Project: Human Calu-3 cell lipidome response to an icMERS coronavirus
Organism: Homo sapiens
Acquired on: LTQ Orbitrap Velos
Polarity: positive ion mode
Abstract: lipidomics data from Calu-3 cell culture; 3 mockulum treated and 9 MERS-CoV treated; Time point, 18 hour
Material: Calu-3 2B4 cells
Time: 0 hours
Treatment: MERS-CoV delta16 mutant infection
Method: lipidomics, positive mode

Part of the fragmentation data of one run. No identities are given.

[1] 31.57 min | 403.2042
(283.186, 22); (291.007, 45); (329.195, 46); (347.115, 999); (348.142, 110); (366.327, 47); (367.353, 25); (384.378, 90); (385.367, 216).

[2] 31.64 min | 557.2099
(183.161, 105); (340.001, 115); (499.036, 24); (538.579, 40); (540.096, 999).

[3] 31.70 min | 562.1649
(220.062, 36); (263.301, 35); (361.265, 774); (362.343, 86); (399.459, 34); (421.500, 104); (431.480, 32); (446.331, 47); (476.998, 94); (477.960, 36); (488.369, 31); (490.417, 29); (501.742, 70); (502.506, 50); (504.503, 41); (505.319, 42); (509.219, 47); (515.763, 73); (516.534, 261); (517.427, 999); (524.518, 31); (527.300, 80); (529.448, 49); (534.790, 39); (543.440, 168); (544.510, 570); (545.331, 94); (553.907, 37).

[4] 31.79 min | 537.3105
(104.107, 43); (128.954, 10); (149.045, 8); (181.026, 12); (184.074, 17); (240.100, 14); (281.052, 13); (282.052, 12); (299.064, 7); (300.063, 9); (416.037, 11); (537.311, 999).

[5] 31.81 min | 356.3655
(90.055, 356); (128.954, 793); (145.923, 192); (160.107, 192); (216.997, 205); (226.927, 224); (266.283, 289); (295.299, 421); (300.328, 277); (326.338, 264); (338.344, 999); (343.707, 179); (346.839, 208); (347.747, 173).

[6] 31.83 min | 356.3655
(89.998, 98); (128.921, 33); (137.096, 30); (139.159, 50); (149.036, 37); (217.159, 31); (267.036, 78); (268.909, 52); (271.117, 61); (271.968, 128); (276.299, 41); (279.258, 47); (296.339, 180); (297.326, 204); (299.296, 71); (301.330, 49); (310.249, 454); (311.238, 33); (313.389, 63); (314.231, 78); (320.314, 69); (322.348, 58); (325.284, 157); (337.133, 39); (338.399, 999); (339.335, 346); (340.229, 77); (341.078, 32).

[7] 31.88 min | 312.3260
(71.100, 10); (96.125, 7); (97.072, 15); (99.099, 9); (110.098, 13); (124.090, 9); (125.014, 8); (142.109, 7); (152.141, 7); (165.107, 19); (178.190, 8); (226.986, 10); (236.052, 20); (239.131, 97); (240.185, 159); (252.298, 9); (253.264, 44); (254.145, 7); (256.284, 103); (267.176, 14); (269.299, 19); (270.266, 11); (271.264, 8); (277.237, 19); (284.345, 8); (294.255, 105); (295.152, 43); (312.323, 999).

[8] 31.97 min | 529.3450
(172.946, 22); (209.079, 22); (211.053, 116); (267.115, 165); (361.156, 83); (417.219, 980); (473.282, 999); (477.400, 20); (529.346, 249).

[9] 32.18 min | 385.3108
(85.121, 42); (171.186, 26); (173.097, 37); (189.031, 67); (201.116, 25); (211.080, 25); (213.233, 20); (217.074, 999); (218.110, 60); (233.206, 22); (241.120, 20); (269.005, 24); (273.248, 30); (301.085, 46); (311.144, 42); (315.243, 27); (325.314, 28); (328.213, 20); (329.227, 33); (343.318, 30); (367.310, 449); (368.291, 53).

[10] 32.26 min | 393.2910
(72.028, 58); (113.029, 303); (114.140, 162); (137.031, 24); (148.920, 740); (149.950, 645); (150.952, 440); (155.033, 27); (166.979, 106); (167.989, 139); (169.017, 90); (249.300, 72); (261.926, 136); (263.129, 129); (267.232, 34); (279.219, 108); (280.127, 469); (281.107, 999); (290.255, 26); (303.198, 30); (309.148, 50); (331.407, 32); (333.250, 47); (335.358, 283); (347.324, 42); (351.289, 38); (375.330, 492); (376.285, 283).

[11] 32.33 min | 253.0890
(83.034, 43); (111.145, 44); (123.049, 62); (128.932, 78); (137.130, 100); (138.129, 73); (138.973, 44); (141.137, 61); (142.871, 34); (151.044, 89); (153.161, 83); (156.194, 28); (169.105, 58); (173.088, 38); (175.052, 108); (179.152, 156); (183.145, 36); (193.081, 385); (195.180, 181); (196.233, 63); (197.117, 44); (206.191, 46); (207.243, 138); (211.081, 544); (212.086, 54); (217.156, 182); (235.185, 999); (236.177, 123).

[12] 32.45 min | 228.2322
(94.018, 24); (102.037, 224); (110.086, 113); (128.159, 525); (128.979, 23); (145.066, 40); (168.088, 104); (170.213, 146); (171.070, 186); (186.084, 538); (186.979, 86); (188.091, 29); (192.215, 227); (193.172, 448); (210.189, 999); (211.145, 766).

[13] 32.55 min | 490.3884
(123.095, 90); (167.031, 113); (279.305, 64); (282.099, 61); (295.195, 71); (297.060, 69); (308.231, 74); (371.202, 103); (374.934, 63); (381.347, 103); (389.371, 108); (391.411, 802); (401.680, 108); (403.433, 59); (406.027, 117); (429.453, 71); (430.216, 150); (431.038, 70); (432.335, 131); (434.468, 248); (447.296, 64); (448.376, 98); (454.462, 54); (455.426, 89); (460.506, 63); (472.440, 502); (473.434, 999); (481.896, 114).

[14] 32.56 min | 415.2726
(171.006, 42); (172.009, 27); (189.016, 65); (190.020, 43); (301.141, 178); (302.145, 425); (303.147, 160); (415.273, 999).

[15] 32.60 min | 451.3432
(127.050, 53); (137.155, 34); (182.986, 78); (195.017, 47); (223.211, 59); (225.245, 29); (237.054, 55); (265.140, 29); (279.175, 34); (307.196, 60); (313.194, 30); (319.328, 47); (321.357, 64); (335.237, 48); (349.374, 35); (363.301, 32); (365.126, 42); (369.087, 44); (377.286, 67); (381.261, 30); (391.365, 139); (392.262, 69); (393.364, 66); (394.463, 53); (407.031, 58); (409.461, 53); (433.442, 999); (434.363, 159).

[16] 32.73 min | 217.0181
(111.145, 70); (114.126, 23); (129.079, 46); (130.025, 34); (155.051, 700); (157.121, 436); (158.024, 44); (173.047, 550); (175.078, 69); (176.029, 52); (189.197, 53); (199.033, 999).

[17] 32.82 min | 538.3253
(167.889, 253); (281.013, 22); (282.216, 43); (454.026, 20); (477.349, 999); (478.529, 72); (479.430, 25); (495.424, 58); (496.403, 29); (502.496, 26); (505.267, 59); (519.461, 24); (520.560, 198); (521.372, 269); (522.205, 21).

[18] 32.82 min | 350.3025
(128.954, 111); (206.977, 80); (241.135, 50); (320.293, 990); (350.307, 999).

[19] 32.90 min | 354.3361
(88.043, 458); (95.074, 73); (97.108, 66); (98.064, 107); (102.990, 907); (149.104, 53); (175.084, 581); (191.131, 80); (192.116, 66); (206.166, 62); (210.121, 54); (225.073, 61); (231.214, 59); (253.294, 56); (267.133, 109); (268.983, 54); (270.271, 231); (271.205, 68); (284.217, 78); (285.059, 102); (294.269, 122); (299.083, 75); (309.339, 73); (310.782, 71); (313.285, 96); (318.365, 188); (336.250, 999); (337.233, 692).

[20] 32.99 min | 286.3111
(72.027, 86); (109.079, 48); (112.124, 66); (155.098, 85); (161.194, 47); (163.140, 84); (174.174, 71); (177.041, 390); (186.884, 92); (190.168, 53); (197.101, 60); (198.162, 80); (199.098, 52); (202.004, 95); (205.037, 48); (212.884, 54); (226.189, 294); (227.055, 342); (230.195, 115); (240.262, 369); (243.230, 113); (244.108, 269); (245.023, 119); (251.250, 80); (254.286, 79); (255.312, 53); (268.312, 999); (269.270, 628).

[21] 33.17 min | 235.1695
(97.053, 65); (107.137, 33); (113.065, 115); (116.955, 24); (120.924, 37); (123.001, 40); (131.167, 100); (135.042, 165); (137.078, 46); (139.043, 29); (147.185, 37); (150.984, 126); (163.148, 57); (165.047, 221); (175.011, 157); (179.116, 947); (191.135, 132); (193.046, 574); (194.100, 103); (199.064, 29); (202.227, 26); (207.216, 116); (216.994, 999); (218.076, 145).

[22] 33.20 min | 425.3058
(99.021, 22); (154.982, 21); (219.144, 27); (229.201, 25); (233.126, 35); (267.135, 98); (285.195, 75); (295.217, 71); (301.111, 41); (309.157, 28); (313.154, 132); (323.182, 52); (337.342, 23); (339.422, 31); (340.208, 30); (341.243, 321); (343.332, 26); (351.375, 59); (365.317, 111); (366.812, 46); (367.907, 38); (369.298, 999); (370.269, 88); (381.352, 32); (389.409, 30); (402.979, 21); (407.297, 504); (408.331, 170).

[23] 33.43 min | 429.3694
(136.991, 42); (150.981, 41); (201.133, 59); (208.953, 112); (235.219, 42); (270.180, 58); (271.203, 91); (273.204, 61); (289.194, 57); (311.317, 319); (313.174, 46); (318.896, 912); (341.054, 999); (342.018, 214); (344.150, 52); (345.065, 93); (359.143, 112); (360.069, 110); (369.439, 200); (371.136, 204); (373.286, 50); (384.400, 59); (385.256, 66); (394.343, 73); (397.907, 62); (406.935, 47); (411.310, 551); (412.338, 300).

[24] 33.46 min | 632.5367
(166.027, 6); (184.073, 12); (271.241, 5); (364.279, 10); (365.281, 11); (371.057, 5); (452.458, 6); (459.496, 6); (476.403, 19); (477.409, 51); (478.415, 29); (518.411, 13); (519.409, 98); (520.411, 133); (632.537, 999).

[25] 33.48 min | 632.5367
(364.319, 46); (365.126, 21); (476.384, 153); (477.542, 207); (478.520, 82); (518.496, 106); (519.477, 788); (520.401, 999); (521.511, 106); (546.928, 36); (560.556, 25); (572.850, 22); (573.544, 27); (614.496, 84); (615.503, 60); (616.557, 28); (617.542, 26); (632.541, 512).

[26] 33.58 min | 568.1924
(355.197, 21); (371.063, 322); (423.325, 23); (435.399, 43); (448.051, 27); (483.028, 35); (484.089, 20); (494.370, 21); (507.289, 107); (508.250, 29); (519.101, 999); (522.542, 31); (532.464, 62); (549.704, 37); (550.458, 86); (551.483, 190); (552.668, 25); (560.046, 38).

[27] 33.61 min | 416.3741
(149.034, 23); (175.116, 24); (230.123, 22); (269.263, 24); (331.098, 29); (341.325, 37); (357.301, 35); (358.784, 26); (361.301, 35); (371.342, 999); (372.041, 50); (398.288, 144); (399.383, 195).

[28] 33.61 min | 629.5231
(98.096, 32); (128.954, 22); (140.107, 77); (363.274, 215); (364.282, 41); (388.283, 74); (389.288, 28); (431.337, 886); (443.337, 20); (444.345, 31); (445.350, 29); (461.336, 74); (474.393, 31); (475.400, 572); (476.407, 123); (487.399, 87); (500.408, 71); (501.413, 29); (502.417, 21); (517.398, 632); (518.406, 120); (543.462, 309); (555.463, 36); (556.470, 41); (557.479, 48); (614.496, 38); (629.522, 999).

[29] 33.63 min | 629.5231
(363.288, 35); (364.295, 23); (431.392, 121); (461.425, 24); (475.572, 143); (476.470, 141); (487.434, 43); (501.538, 20); (517.486, 544); (518.444, 999); (519.094, 35); (543.550, 106); (558.544, 37); (599.703, 21); (611.666, 20); (615.666, 31).

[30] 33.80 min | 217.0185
(69.012, 38); (109.088, 42); (111.105, 113); (130.134, 31); (135.093, 74); (143.068, 77); (147.107, 61); (155.063, 564); (156.060, 61); (157.073, 477); (157.915, 35); (159.077, 22); (173.150, 999); (174.114, 62); (175.118, 55); (176.142, 44); (189.081, 131); (199.102, 992); (200.084, 92); (207.765, 83); (210.017, 25).

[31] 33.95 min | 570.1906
(185.048, 69); (195.225, 71); (254.308, 61); (270.217, 39); (279.162, 61); (311.274, 47); (371.269, 230); (372.066, 62); (373.156, 368); (450.306, 81); (483.438, 113); (484.045, 41); (485.351, 157); (486.172, 84); (506.546, 62); (509.450, 113); (510.520, 99); (511.361, 79); (512.951, 63); (514.408, 39); (520.677, 133); (521.291, 999); (524.551, 42); (534.545, 57); (535.519, 225); (538.815, 109); (552.381, 401); (553.539, 518).

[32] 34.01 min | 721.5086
(183.974, 803); (184.940, 302); (195.040, 275); (449.130, 439); (464.333, 365); (465.419, 305); (504.223, 457); (523.444, 284); (533.426, 292); (575.770, 260); (589.637, 209); (591.875, 417); (593.957, 240); (597.549, 355); (623.653, 278); (632.516, 371); (636.467, 265); (637.327, 354); (660.346, 370); (663.600, 826); (664.948, 407); (679.027, 208); (682.945, 458); (695.368, 373); (700.248, 261); (702.550, 211); (703.537, 999); (704.393, 422).

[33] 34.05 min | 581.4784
(184.998, 145); (451.426, 35); (469.438, 999); (470.442, 80); (496.083, 31); (499.323, 23); (521.560, 50); (523.185, 42); (551.735, 23); (563.523, 125); (564.341, 67).

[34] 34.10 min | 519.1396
(136.967, 93); (270.177, 84); (281.007, 432); (296.990, 97); (299.021, 87); (313.351, 95); (333.749, 83); (363.655, 122); (365.291, 91); (372.983, 114); (399.445, 131); (412.406, 87); (421.845, 116); (431.318, 85); (433.936, 77); (435.197, 101); (446.423, 80); (459.473, 387); (461.411, 135); (463.370, 158); (474.515, 105); (477.279, 107); (483.433, 110); (500.502, 261); (501.473, 999); (502.367, 259); (503.227, 587); (510.615, 276).

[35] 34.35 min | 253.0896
(80.934, 44); (83.099, 44); (96.999, 57); (125.104, 41); (128.851, 138); (137.061, 52); (139.167, 37); (140.026, 44); (141.059, 37); (151.059, 139); (167.829, 53); (168.965, 72); (170.958, 36); (175.012, 55); (176.929, 60); (179.189, 101); (183.141, 80); (188.963, 55); (192.940, 453); (193.937, 53); (194.930, 265); (196.079, 421); (197.063, 75); (207.135, 56); (211.067, 649); (217.170, 154); (235.104, 999); (236.173, 56).

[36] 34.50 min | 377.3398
(80.998, 54); (109.071, 65); (123.035, 175); (131.011, 75); (137.116, 65); (151.093, 169); (163.055, 65); (179.105, 157); (191.128, 114); (195.097, 80); (199.101, 88); (233.137, 89); (245.162, 74); (267.303, 87); (271.196, 54); (284.179, 62); (289.199, 80); (290.144, 65); (291.703, 352); (292.940, 139); (319.322, 246); (333.295, 208); (341.239, 241); (343.030, 60); (349.377, 110); (359.375, 999); (360.281, 361); (361.283, 70).

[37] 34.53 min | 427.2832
(85.092, 34); (111.084, 51); (128.974, 202); (167.123, 40); (185.153, 142); (197.121, 38); (203.189, 91); (219.190, 31); (233.128, 41); (259.255, 85); (269.258, 999); (287.143, 274); (300.312, 34); (301.330, 86); (315.329, 246); (329.136, 46); (339.351, 33); (343.320, 73); (367.359, 48); (368.191, 50); (369.253, 131); (382.470, 122); (383.769, 59); (385.292, 70); (391.375, 61); (392.809, 35); (409.347, 480); (410.368, 216).

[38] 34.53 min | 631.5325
(128.141, 5); (128.954, 10); (203.217, 6); (219.835, 5); (244.084, 5); (318.257, 6); (319.041, 5); (410.422, 5); (432.341, 20); (433.344, 17); (439.463, 6); (476.406, 8); (477.407, 8); (518.130, 6); (518.401, 60); (519.404, 111); (532.486, 6); (544.483, 6); (545.469, 20); (571.503, 6); (616.506, 9); (631.530, 999).

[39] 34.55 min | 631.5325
(364.400, 20); (431.499, 41); (432.480, 118); (433.465, 67); (462.440, 23); (475.459, 26); (476.526, 67); (477.515, 54); (488.594, 38); (489.579, 32); (517.520, 70); (518.456, 471); (519.461, 999); (520.492, 58); (543.547, 23); (544.587, 37); (545.523, 107); (571.426, 33); (613.617, 56); (614.480, 36).

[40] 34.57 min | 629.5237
(363.275, 17); (431.337, 179); (461.335, 26); (475.400, 75); (487.400, 26); (500.407, 9); (517.398, 345); (543.462, 74); (555.464, 8); (557.478, 12); (614.500, 18); (629.523, 999).

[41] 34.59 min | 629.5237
(364.321, 34); (431.376, 215); (461.413, 55); (475.445, 69); (487.420, 77); (517.432, 999); (518.430, 50); (543.474, 161).

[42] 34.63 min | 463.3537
(254.268, 34); (259.200, 45); (263.279, 71); (275.163, 36); (301.266, 36); (319.229, 35); (335.280, 43); (341.313, 45); (345.349, 51); (363.279, 69); (366.377, 36); (370.807, 42); (378.049, 108); (379.264, 72); (389.344, 70); (402.689, 46); (403.443, 263); (405.454, 61); (406.189, 68); (407.285, 36); (415.434, 56); (417.370, 54); (418.444, 45); (419.311, 42); (427.376, 62); (445.410, 999); (446.317, 380); (463.350, 639).

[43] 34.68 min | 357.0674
(128.954, 61); (131.099, 33); (169.897, 33); (184.206, 254); (193.894, 30); (212.238, 200); (218.797, 39); (221.102, 28); (224.264, 39); (261.735, 29); (266.998, 43); (268.997, 118); (285.010, 115); (287.008, 309); (316.856, 50); (338.372, 83); (357.068, 999).

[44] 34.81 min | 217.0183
(111.032, 59); (114.124, 44); (115.043, 66); (133.059, 63); (155.017, 841); (157.097, 629); (159.165, 28); (161.163, 34); (173.037, 571); (175.212, 187); (176.083, 124); (189.128, 22); (199.200, 999).

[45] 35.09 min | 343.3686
(90.111, 806); (90.997, 633); (97.100, 603); (226.768, 801); (232.170, 999).

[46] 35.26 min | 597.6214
(298.268, 588); (299.294, 999); (300.332, 476); (398.361, 21); (486.433, 20); (499.483, 36); (512.653, 58); (523.511, 33); (537.532, 40); (538.488, 24); (539.478, 53); (579.596, 123); (580.557, 153); (581.471, 28).

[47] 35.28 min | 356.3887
(121.075, 27); (128.912, 44); (212.253, 149); (240.295, 148); (242.923, 28); (267.057, 52); (268.062, 97); (284.294, 64); (285.989, 65); (287.084, 52); (296.187, 58); (300.337, 93); (310.368, 35); (312.854, 36); (314.204, 38); (327.177, 44); (338.391, 970); (339.340, 999); (340.072, 48); (347.395, 32).

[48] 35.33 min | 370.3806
(124.107, 23); (125.050, 21); (203.226, 21); (311.175, 33); (329.082, 104); (334.376, 79); (352.371, 999); (353.289, 132); (355.082, 217).

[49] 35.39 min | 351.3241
(97.050, 37); (98.052, 25); (99.095, 28); (108.909, 66); (123.093, 46); (125.094, 39); (137.032, 32); (151.130, 37); (165.102, 40); (169.097, 23); (183.106, 50); (197.113, 41); (207.165, 25); (221.137, 48); (235.228, 34); (239.223, 35); (249.209, 21); (253.227, 22); (267.197, 28); (277.189, 36); (293.349, 81); (305.373, 111); (315.295, 37); (323.394, 81); (333.296, 999); (334.195, 20).

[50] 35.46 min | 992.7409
(241.172, 79); (259.183, 122); (277.136, 453); (295.140, 595); (315.245, 101); (333.157, 176); (351.170, 325); (369.213, 185); (489.383, 194); (507.461, 83); (515.389, 270); (517.438, 202); (533.362, 266); (535.353, 377); (543.413, 95); (545.487, 93); (553.465, 183); (561.476, 176); (627.484, 754); (645.546, 999); (663.453, 255); (809.640, 107); (811.625, 109); (829.667, 113); (903.763, 93); (921.860, 140); (939.834, 78); (975.623, 113).

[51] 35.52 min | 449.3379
(123.049, 88); (151.143, 90); (179.147, 36); (189.195, 41); (219.245, 32); (265.098, 31); (279.349, 24); (289.254, 36); (309.296, 25); (329.035, 30); (335.258, 74); (347.363, 38); (349.309, 39); (351.378, 34); (365.149, 96); (367.188, 30); (376.415, 40); (391.283, 99); (393.312, 31); (403.446, 71); (407.196, 46); (411.443, 28); (413.501, 112); (431.425, 999); (432.368, 158); (438.740, 44); (444.440, 55); (447.447, 53).
